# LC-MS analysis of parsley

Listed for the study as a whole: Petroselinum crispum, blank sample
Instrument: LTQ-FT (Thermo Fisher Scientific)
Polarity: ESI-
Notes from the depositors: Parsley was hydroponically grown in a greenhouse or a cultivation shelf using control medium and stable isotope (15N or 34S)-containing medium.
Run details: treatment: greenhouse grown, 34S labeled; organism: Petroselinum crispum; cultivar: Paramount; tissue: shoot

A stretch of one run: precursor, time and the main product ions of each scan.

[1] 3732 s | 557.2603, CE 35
# ++++, over 50%
513.0800

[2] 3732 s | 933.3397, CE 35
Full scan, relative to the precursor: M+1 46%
# ++++, over 50%
890.3447, 800.2365
# +++, 20 to 50%
298.9784
# ++, 5 to 20%
916.4769, 915.6951, 906.2487, 880.3835, 873.6121, 850.3657, 848.6171, 843.5110, 799.5506, 770.1683, 758.3012, 607.7503, 500.2474, 499.2365, 434.3893, 433.3070, 397.3995, 296.0663
# +, up to 5%
842.1330

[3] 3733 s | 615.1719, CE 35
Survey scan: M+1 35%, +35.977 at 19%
# ++++, over 50%
571.3034, 471.1870, 469.2156
# +++, 20 to 50%
597.3433, 553.2380, 513.1111, 509.1712, 451.1865, 427.2437
# ++, 5 to 20%
596.5743, 583.1317, 573.7437, 570.6245, 569.4723, 527.3577, 425.1146, 349.1324, 325.2748, 307.1179, 296.9875, 271.2417
# +, up to 5%
605.4465, 552.6119, 525.3983, 452.4372, 341.0184, 269.0364

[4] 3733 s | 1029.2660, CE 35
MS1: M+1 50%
# ++++, over 50%
986.1416
# ++, 5 to 20%
988.4812, 969.6997, 912.3552, 889.2520, 850.9493, 703.0968, 687.4814, 660.3654, 642.2493, 463.3324
# +, up to 5%
958.0935, 868.0521

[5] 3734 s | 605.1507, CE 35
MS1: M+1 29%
# ++++, over 50%
563.2011, 269.0182
# +++, 20 to 50%
545.1951, 473.0842
# ++, 5 to 20%
311.1462
# +, up to 5%
443.1880

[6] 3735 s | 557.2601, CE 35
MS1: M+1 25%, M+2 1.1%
# ++++, over 50%
513.1120

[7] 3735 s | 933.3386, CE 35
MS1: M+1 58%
# ++++, over 50%
890.2184
# ++, 5 to 20%
874.4169, 854.2055, 841.3082, 838.8316, 800.2856, 799.1852, 770.2903, 758.2697, 607.4062, 588.1978, 500.1194, 433.0413, 427.4057, 415.0156
# +, up to 5%
848.4721, 561.6399

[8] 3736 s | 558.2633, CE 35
# ++++, over 50%
514.2869
# +++, 20 to 50%
513.6026
# ++, 5 to 20%
540.3600, 539.3094, 535.6518, 174.9290

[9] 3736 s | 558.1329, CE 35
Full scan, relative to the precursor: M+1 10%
# ++++, over 50%
514.2195, 513.1236
# ++, 5 to 20%
540.3763, 539.3422, 535.4807, 497.1620, 471.0336

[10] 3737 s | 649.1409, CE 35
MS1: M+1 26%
# ++++, over 50%
605.2245
# ++, 5 to 20%
631.3773, 630.1971

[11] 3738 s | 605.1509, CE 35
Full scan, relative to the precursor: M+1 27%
# ++++, over 50%
563.2885, 269.0989
# +++, 20 to 50%
545.1885, 473.2114
# ++, 5 to 20%
443.1933
# +, up to 5%
311.1533

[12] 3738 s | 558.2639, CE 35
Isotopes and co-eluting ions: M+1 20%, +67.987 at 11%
# ++++, over 50%
514.1425
# +++, 20 to 50%
513.3922
# ++, 5 to 20%
540.2407, 539.3335, 498.3646, 497.2599, 439.3596
# +, up to 5%
175.1590

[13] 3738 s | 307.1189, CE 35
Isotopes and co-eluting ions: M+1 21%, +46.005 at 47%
# ++++, over 50%
289.0711, 217.1585
# +++, 20 to 50%
245.2392, 233.0381, 191.1585, 189.0093, 163.0616
# ++, 5 to 20%
277.1697, 263.1548, 261.0466, 247.2387, 227.1102, 207.1557, 201.1165, 144.9594
# +, up to 5%
234.9531

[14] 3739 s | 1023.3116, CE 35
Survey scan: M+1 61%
# ++++, over 50%
979.3777
# ++, 5 to 20%
1004.9097, 709.2497
# +, up to 5%
993.3365, 935.5770, 859.2678

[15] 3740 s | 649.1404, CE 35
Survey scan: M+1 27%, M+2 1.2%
# ++++, over 50%
605.1639
# ++, 5 to 20%
630.2161, 587.8763

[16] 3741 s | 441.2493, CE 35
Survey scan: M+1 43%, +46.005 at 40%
# ++++, over 50%
423.3086
# +++, 20 to 50%
419.8197, 405.3312, 396.8979, 395.1302, 379.1405
# ++, 5 to 20%
426.1984, 399.1852, 392.7123, 381.3371, 369.1618, 349.2413, 347.3528, 345.2147, 339.3292, 324.3034, 314.9233, 309.0344, 296.9887, 259.1641, 243.1587, 241.0959, 212.7494, 203.7593
# +, up to 5%
383.3585, 373.4595

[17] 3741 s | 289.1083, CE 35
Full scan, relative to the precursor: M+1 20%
# ++++, over 50%
271.2643, 261.2065
# ++, 5 to 20%
245.1566, 243.2177, 217.1246, 205.0898, 192.1066

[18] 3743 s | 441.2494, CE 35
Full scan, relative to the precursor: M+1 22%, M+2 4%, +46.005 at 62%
# ++++, over 50%
423.2346, 397.3726, 395.2083, 344.9489, 339.2912
# +++, 20 to 50%
411.5016, 398.1624, 381.2917, 355.2312, 276.8602
# ++, 5 to 20%
427.4686, 420.9730, 406.3864, 393.0971, 379.2408, 366.8916, 365.3047, 356.2667, 327.2125, 326.3463, 323.2214, 321.2995, 307.8757, 305.2188, 295.2183, 219.0359, 210.8410, 157.1553

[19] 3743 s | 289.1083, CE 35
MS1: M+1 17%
# ++++, over 50%
271.2614, 261.1075
# ++, 5 to 20%
245.0735, 243.1571, 227.1218, 217.1193, 205.1433, 192.1939

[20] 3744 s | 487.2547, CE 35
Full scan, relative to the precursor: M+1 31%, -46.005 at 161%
# ++++, over 50%
469.2436, 449.1511, 443.2016, 441.3331, 427.2378
# +++, 20 to 50%
471.1020, 467.1028, 459.6684, 451.3881, 429.0831, 321.0598
# ++, 5 to 20%
487.2560, 452.3113, 425.3396, 415.0876, 412.9436, 411.0976, 395.3863, 391.2244, 385.9547, 383.1461, 371.4569, 365.3157, 357.2170, 323.1068, 206.0179, 201.1061, 191.0131

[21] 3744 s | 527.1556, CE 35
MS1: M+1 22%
# ++++, over 50%
495.1786, 349.1685
# ++, 5 to 20%
513.2017, 511.9680, 509.1149, 483.2695, 481.4138, 462.7877, 365.2125, 363.3894, 355.2651, 278.8904, 187.0391, 177.2206
# +, up to 5%
453.8014, 443.2235, 429.2897, 411.1568, 213.8945

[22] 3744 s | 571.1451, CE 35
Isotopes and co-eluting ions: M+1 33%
# ++++, over 50%
527.2382
# +++, 20 to 50%
553.2923, 427.1245, 349.2159
# ++, 5 to 20%
552.4835, 539.2592, 525.2397, 524.2039, 509.2930, 503.0434, 497.5569, 495.0953, 490.7668, 485.3757, 471.0817, 469.2886, 447.3749, 425.2479, 300.7665, 281.0732
# +, up to 5%
557.3804, 510.7158, 505.9615, 484.1555, 453.2343, 396.1177, 386.2626, 229.0407

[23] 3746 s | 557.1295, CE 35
# ++++, over 50%
513.1735
# +, up to 5%
539.2361

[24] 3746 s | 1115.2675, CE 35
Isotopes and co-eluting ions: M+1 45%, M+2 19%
# ++++, over 50%
1027.2079
# +++, 20 to 50%
1071.1125
# ++, 5 to 20%
1069.4320, 1052.2977, 985.4998, 982.9939, 939.5288, 842.6228, 840.5826, 767.2992, 513.0581, 477.2472
# +, up to 5%
841.2134, 659.4821, 587.0627, 454.3085

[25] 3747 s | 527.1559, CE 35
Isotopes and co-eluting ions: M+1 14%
# ++++, over 50%
495.2115, 349.1275
# ++, 5 to 20%
504.8151, 483.2942, 162.9833
# +, up to 5%
186.9336

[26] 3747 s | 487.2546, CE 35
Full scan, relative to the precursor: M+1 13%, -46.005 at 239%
# ++++, over 50%
469.1565, 441.4716
# +++, 20 to 50%
451.2927, 449.4082, 443.4054, 440.7929, 427.2118, 400.9556
# ++, 5 to 20%
467.0004, 444.0860, 426.4743, 418.7112, 395.0021, 375.4145, 369.1645, 351.3742, 323.3791, 317.2280, 301.0023, 282.2294, 281.2124, 271.1580, 269.1130, 255.1164, 238.2773, 220.9695, 217.2270
# +, up to 5%
377.2977

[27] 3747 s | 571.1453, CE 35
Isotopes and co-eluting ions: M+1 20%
# ++++, over 50%
527.2271
# +++, 20 to 50%
553.3467, 526.1609, 525.2328, 509.5164, 349.0473
# ++, 5 to 20%
554.9194, 552.3038, 541.2825, 508.8142, 499.2946, 497.9508, 494.7590, 486.9794, 471.0110, 469.2693, 427.2219, 425.3583, 422.4430, 418.3461, 411.3563, 388.1525, 386.2071, 367.3997, 314.8887, 306.2276, 255.3138, 241.0329

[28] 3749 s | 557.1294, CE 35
# ++++, over 50%
513.1587
# +, up to 5%
471.1688

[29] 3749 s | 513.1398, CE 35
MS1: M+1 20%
# ++++, over 50%
469.1539, 349.1628, 163.1306
# ++, 5 to 20%
495.1915, 367.1420, 338.1793, 325.1628
# +, up to 5%
424.9944

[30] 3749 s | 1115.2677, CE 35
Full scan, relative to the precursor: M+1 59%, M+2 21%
# ++++, over 50%
1096.3213, 1027.3805, 985.3480, 841.4653, 840.3541
# +++, 20 to 50%
1097.4171, 1028.6971, 1026.7554, 986.5027
# ++, 5 to 20%
1079.4202, 1076.2083, 1071.2823, 1070.6222, 1053.1854, 1039.3817, 967.3760, 941.6635, 900.7092, 863.3402, 842.7793, 837.5647, 822.2302, 798.5970, 796.6702
# +, up to 5%
367.3606

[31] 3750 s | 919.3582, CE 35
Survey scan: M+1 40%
# ++++, over 50%
904.1766, 888.8967, 875.4409, 617.0712
# +++, 20 to 50%
838.4905, 658.7029, 630.8131, 595.5570, 563.2706, 282.7115
# ++, 5 to 20%
902.3234, 879.9885, 873.3555, 833.0248, 604.9147, 587.9032, 583.3969, 527.0636, 488.2508, 445.3634, 301.3427

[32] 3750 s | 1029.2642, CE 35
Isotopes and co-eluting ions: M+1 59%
# ++++, over 50%
985.0721
# ++, 5 to 20%
941.3229, 933.3615, 930.4996, 821.1747, 668.9880
# +, up to 5%
842.2629

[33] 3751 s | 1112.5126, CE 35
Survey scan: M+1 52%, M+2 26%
# ++++, over 50%
1094.4265, 839.2831
# +++, 20 to 50%
983.3142
# ++, 5 to 20%
1093.6562, 1076.4380, 1068.3617, 1019.4996, 837.6775

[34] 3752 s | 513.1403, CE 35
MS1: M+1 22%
# ++++, over 50%
349.1122
# +++, 20 to 50%
469.0700, 163.0602
# ++, 5 to 20%
467.2482, 367.1536, 325.2715
# +, up to 5%
453.0023, 290.9445

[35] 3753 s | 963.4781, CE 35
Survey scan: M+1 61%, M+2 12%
# ++++, over 50%
876.4283
# +++, 20 to 50%
919.3243, 572.3488
# ++, 5 to 20%
945.3593, 902.3777, 858.4570, 658.8985, 336.3868, 335.7387, 318.2480
# +, up to 5%
571.6196, 554.1141

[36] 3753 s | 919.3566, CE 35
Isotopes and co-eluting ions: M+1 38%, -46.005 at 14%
# ++++, over 50%
901.3407, 563.3173
# +++, 20 to 50%
875.4343, 819.9393, 757.4773, 743.3036, 658.2532, 617.3361, 545.2150
# ++, 5 to 20%
897.0057, 889.0829, 874.8258, 841.6613, 833.3458, 831.3924, 821.3875, 726.4969, 725.3570, 681.6201, 597.3937, 417.0458, 412.9412, 378.1596, 355.3618

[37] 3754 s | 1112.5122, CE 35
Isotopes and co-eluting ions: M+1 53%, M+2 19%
# ++++, over 50%
1094.4535, 839.4247
# +++, 20 to 50%
1093.6359, 983.3972, 838.4440
# ++, 5 to 20%
1076.4406, 1068.5288, 1019.3201, 982.5184, 837.3276, 821.5770

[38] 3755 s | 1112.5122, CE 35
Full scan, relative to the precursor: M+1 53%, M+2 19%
# ++++, over 50%
1095.4353, 840.4458, 839.4012
# +++, 20 to 50%
1094.5364, 984.5057, 983.6392
# ++, 5 to 20%
1077.4583, 822.3918
# +, up to 5%
1019.7578, 821.3458

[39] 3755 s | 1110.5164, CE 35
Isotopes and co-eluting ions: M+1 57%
# ++++, over 50%
1092.4021, 837.3341
# +++, 20 to 50%
981.5563
# ++, 5 to 20%
1017.3972, 819.4027
# +, up to 5%
1066.5139

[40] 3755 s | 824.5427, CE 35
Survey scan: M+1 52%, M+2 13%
# ++++, over 50%
764.4498
# ++, 5 to 20%
801.8729

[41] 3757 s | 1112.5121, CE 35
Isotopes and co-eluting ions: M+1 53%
# ++++, over 50%
1095.3749, 840.4313, 839.3903
# +++, 20 to 50%
1094.4009, 984.4922, 983.5071
# ++, 5 to 20%
1077.4122, 1069.4641, 1020.4076, 822.4961, 821.3785
# +, up to 5%
1019.5083, 966.5294, 940.3105

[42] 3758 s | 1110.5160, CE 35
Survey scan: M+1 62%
# ++++, over 50%
1092.3762, 837.4534
# +++, 20 to 50%
981.4431
# ++, 5 to 20%
1066.4304, 1017.3757, 819.4017
# +, up to 5%
1074.3945

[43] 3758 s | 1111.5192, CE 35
# ++++, over 50%
1093.4060, 838.3505, 837.3108
# +++, 20 to 50%
1092.4271, 982.4685, 981.5391
# ++, 5 to 20%
1075.5149, 1067.5116, 820.4646
# +, up to 5%
1018.3109

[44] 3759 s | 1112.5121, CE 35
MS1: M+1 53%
# ++++, over 50%
1096.4021, 1095.4972, 841.3628, 840.4155
# +++, 20 to 50%
985.4321, 984.3824, 839.4093
# ++, 5 to 20%
1070.5178, 1021.2262, 983.6797, 823.5254, 822.3676
# +, up to 5%
1069.4362, 940.6996

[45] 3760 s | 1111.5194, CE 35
# ++++, over 50%
1093.3975, 1092.3636, 838.4166, 837.3627
# +++, 20 to 50%
982.5812, 981.4849
# ++, 5 to 20%
1075.3856, 1067.3010, 820.4427, 819.3285
# +, up to 5%
1074.3373, 1018.3926, 1017.5583, 924.4421

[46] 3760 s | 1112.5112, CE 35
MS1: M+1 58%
# ++++, over 50%
1096.3750, 841.5029, 840.5381
# +++, 20 to 50%
1095.4064, 985.5181, 839.3656
# ++, 5 to 20%
1078.4756, 1070.6827, 1021.3438, 984.4586, 983.7690, 823.4335
# +, up to 5%
967.0864, 928.3870

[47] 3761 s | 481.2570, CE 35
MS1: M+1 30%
# ++++, over 50%
245.0998
# ++, 5 to 20%
253.1803, 153.0383

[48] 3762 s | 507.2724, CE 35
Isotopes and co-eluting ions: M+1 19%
# ++++, over 50%
279.2743

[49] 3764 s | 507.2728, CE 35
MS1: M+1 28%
# ++++, over 50%
279.2685

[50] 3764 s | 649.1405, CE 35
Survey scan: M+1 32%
# ++++, over 50%
606.2286, 605.4612
# +++, 20 to 50%
627.8257, 617.4472
# ++, 5 to 20%
631.8714, 618.5594, 604.6175, 603.7193, 587.5269, 562.0620
# +, up to 5%
630.7571, 600.4193, 577.4505

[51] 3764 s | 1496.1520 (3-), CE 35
# ++++, over 50%
1351.7844
# +++, 20 to 50%
1934.4407, 1164.7776
# ++, 5 to 20%
1835.5009, 1477.7096, 1477.0680, 1476.4187, 1451.2159, 1325.7032, 1250.0916, 1213.8899
